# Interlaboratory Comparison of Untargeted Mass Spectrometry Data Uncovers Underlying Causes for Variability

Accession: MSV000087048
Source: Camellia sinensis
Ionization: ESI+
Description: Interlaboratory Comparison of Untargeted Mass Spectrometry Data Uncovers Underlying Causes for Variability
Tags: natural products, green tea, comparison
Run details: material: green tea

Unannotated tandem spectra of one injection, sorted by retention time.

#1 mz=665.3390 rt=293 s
- [163.1146, 10000]
- [207.1791, 4740]
- [315.0779, 7142]
- [393.3008, 5402]
- [451.1123, 6783]
- [517.7170, 4142]
- [553.1064, 5461]
- [554.4421, 3960]
- [561.2145, 6601]
- [625.1498, 4740]
- [644.0699, 4501]
- [645.6200, 4080]
- [647.3660, 9340]
- [663.6501, 4260]

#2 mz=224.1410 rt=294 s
- [58.0655, 643]
- [79.0548, 1677]
- [93.0709, 3469]
- [97.9693, 571]
- [101.9503, 1490]
- [119.0487, 463]
- [121.0649, 3332]
- [137.9644, 513]
- [165.0555, 10000]
- [166.0585, 1084]
- [182.9596, 477]

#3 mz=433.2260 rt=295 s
- [111.0442, 691]
- [155.0709, 10000]
- [156.0715, 653]
- [173.0811, 2583]
- [217.1083, 2818]
- [261.1327, 643]
- [345.1609, 665]
- [389.1829, 3002]
- [390.1847, 775]

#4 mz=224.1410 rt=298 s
- [79.0552, 575]
- [93.0712, 2324]
- [101.9501, 1757]
- [119.0502, 406]
- [121.0653, 2841]
- [165.0546, 10000]
- [166.0598, 724]

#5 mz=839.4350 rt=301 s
- [441.3379, 961]
- [453.3371, 7930]
- [454.3384, 2411]
- [469.3306, 5986]
- [470.3345, 1902]
- [471.3465, 10000]
- [472.3492, 2832]
- [487.3415, 2266]
- [488.3466, 916]
- [578.3369, 2277]
- [578.8366, 1273]
- [647.3762, 1036]
- [666.3555, 985]
- [666.8571, 717]

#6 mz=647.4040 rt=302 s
- [453.3365, 10000]
- [454.3393, 3218]
- [455.3431, 532]

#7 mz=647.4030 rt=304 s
- [453.3363, 10000]
- [454.3405, 3252]
- [455.3436, 682]

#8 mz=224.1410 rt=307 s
- [79.0541, 563]
- [93.0695, 2859]
- [101.9506, 1457]
- [119.0480, 645]
- [121.0655, 2274]
- [165.0553, 10000]
- [166.0569, 1214]

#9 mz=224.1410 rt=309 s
- [79.0547, 866]
- [93.0703, 3398]
- [94.0747, 443]
- [101.9505, 2110]
- [121.0658, 3002]
- [122.0689, 552]
- [165.0550, 10000]
- [166.0593, 1038]

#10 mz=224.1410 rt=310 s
- [79.0557, 687]
- [93.0705, 3348]
- [94.0743, 438]
- [101.9503, 1415]
- [121.0657, 2205]
- [165.0551, 10000]
- [166.0580, 982]
- [187.1311, 519]

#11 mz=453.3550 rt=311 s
- [123.1186, 2564]
- [139.0413, 1848]
- [191.1729, 2365]
- [219.1727, 1780]
- [235.1698, 7489]
- [245.1509, 2148]
- [295.1437, 1822]
- [321.1864, 2238]
- [329.1457, 1744]
- [407.3228, 1629]
- [408.3196, 2489]
- [413.2661, 7080]
- [435.3208, 10000]
- [436.3344, 5941]

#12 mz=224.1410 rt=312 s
- [58.0658, 409]
- [60.0818, 440]
- [79.0530, 699]
- [93.0706, 3508]
- [95.0844, 487]
- [97.9681, 677]
- [101.9515, 1710]
- [119.0506, 616]
- [121.0654, 2964]
- [165.0557, 10000]
- [166.0567, 743]
- [182.1239, 491]
- [187.1311, 4097]
